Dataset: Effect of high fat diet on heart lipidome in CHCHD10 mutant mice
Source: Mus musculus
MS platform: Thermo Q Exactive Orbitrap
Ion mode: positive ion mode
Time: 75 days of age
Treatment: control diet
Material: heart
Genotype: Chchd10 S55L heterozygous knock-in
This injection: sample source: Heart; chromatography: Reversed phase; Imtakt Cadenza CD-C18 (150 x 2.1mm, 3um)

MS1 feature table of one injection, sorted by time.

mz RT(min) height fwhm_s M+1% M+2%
841.7145 21.62 3.6e6 12 52 17
732.5889 21.62 2.2e6 9 43 -
658.5528 21.62 1.8e6 9 46 20
721.7169 21.62 1.2e6 9 55 15
707.7019 21.62 1.0e6 8 42 -
866.6597 21.62 8.0e5 14 66 -
781.5907 21.62 5.4e5 13 - -
693.6854 21.62 5.3e5 8 36 -
863.6964 21.62 4.4e5 12 - -
719.5589 21.62 2.4e5 5 - -
802.5705 21.62 2.4e5 9 67 -
664.6322 21.64 1.2e6 9 50 -
655.5654 21.64 7.9e5 11 43 -
678.6501 21.64 6.8e5 11 57 -
584.5765 21.64 3.8e5 8 - -
743.7039 21.64 3.4e5 11 - -
916.6783 21.64 2.8e5 8 - -
673.5957 21.64 2.6e5 8 - -
803.6990 21.66 4.8e6 9 41 11
688.5867 21.66 4.1e6 8 48 -
894.6931 21.66 4.0e6 11 47 28
780.6694 21.66 1.9e6 8 46 18
693.5427 21.66 1.1e6 9 45 -
830.7066 21.66 9.3e5 9 52 -
825.6795 21.66 5.1e5 9 68 -
709.5155 21.66 5.0e5 8 43 -
904.7583 21.66 4.2e5 32 - -
816.6572 21.66 4.1e5 11 - -
774.6357 21.66 4.1e5 9 42 -
618.6176 21.66 3.7e5 8 - -
677.5474 21.66 3.7e5 9 - -
859.2499 21.66 2.9e5 6 64 -
874.6526 21.67 1.4e6 14 45 60
838.1818 21.67 1.4e6 9 24 -
836.6399 21.67 6.2e5 7 - -
896.6389 21.67 5.0e5 15 81 58
1024.6140 21.67 3.3e5 12 103 -
928.6702 21.67 3.2e5 9 - -
536.1654 21.67 3.0e5 53 - -
864.6994 21.67 3.0e5 11 - -
